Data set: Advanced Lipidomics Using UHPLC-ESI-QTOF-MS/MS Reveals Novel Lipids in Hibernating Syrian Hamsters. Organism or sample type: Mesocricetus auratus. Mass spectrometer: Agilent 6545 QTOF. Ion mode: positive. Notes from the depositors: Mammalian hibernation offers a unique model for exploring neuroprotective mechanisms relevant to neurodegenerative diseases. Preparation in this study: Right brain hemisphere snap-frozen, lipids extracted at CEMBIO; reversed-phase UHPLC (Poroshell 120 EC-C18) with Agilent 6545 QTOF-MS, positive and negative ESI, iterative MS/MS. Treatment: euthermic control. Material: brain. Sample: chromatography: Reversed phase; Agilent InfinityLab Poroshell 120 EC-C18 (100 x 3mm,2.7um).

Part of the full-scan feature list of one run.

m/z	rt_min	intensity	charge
1194.815	7.54	1.5e3	1
942.482	7.54	1.1e3	1
843.511	7.54	1.1e3	-
787.645	7.54	8.7e2	-
669.577	7.54	6.9e2	-
793.566	7.54	6.6e2	1
1235.843	7.56	4.0e3	1
857.601	7.56	3.4e3	-
821.530	7.56	2.0e3	1
799.548	7.56	1.7e3	1
839.513	7.56	1.1e3	-
746.512	7.56	9.7e2	1
881.602	7.56	7.4e2	-
228.194	7.56	7.2e2	-
812.496	7.56	7.1e2	-
211.143	7.56	6.0e2	-
110.084	7.56	5.9e2	-
918.541	7.56	5.8e2	-
133.086	7.56	5.7e2	-
829.014	7.56	5.3e2	-
130.086	7.58	8.0e2	-
542.514	7.58	6.4e2	-
849.574	7.58	5.9e2	-
184.074	7.58	5.9e2	-
126.127	7.59	7.4e2	-
900.494	7.59	7.0e2	1
164.925	7.59	6.1e2	-
433.284	7.59	5.5e2	-
252.159	7.61	5.5e2	-
854.489	7.63	3.0e3	1
846.596	7.63	1.5e3	-
937.495	7.63	7.3e2	-
729.526	7.63	5.3e2	-
779.569	7.64	4.4e3	1
884.519	7.64	2.0e3	1
399.355	7.64	8.5e2	-
1042.442	7.64	6.3e2	1
966.516	7.64	5.3e2	-
898.606	7.66	3.7e3	1
343.296	7.66	1.8e3	-
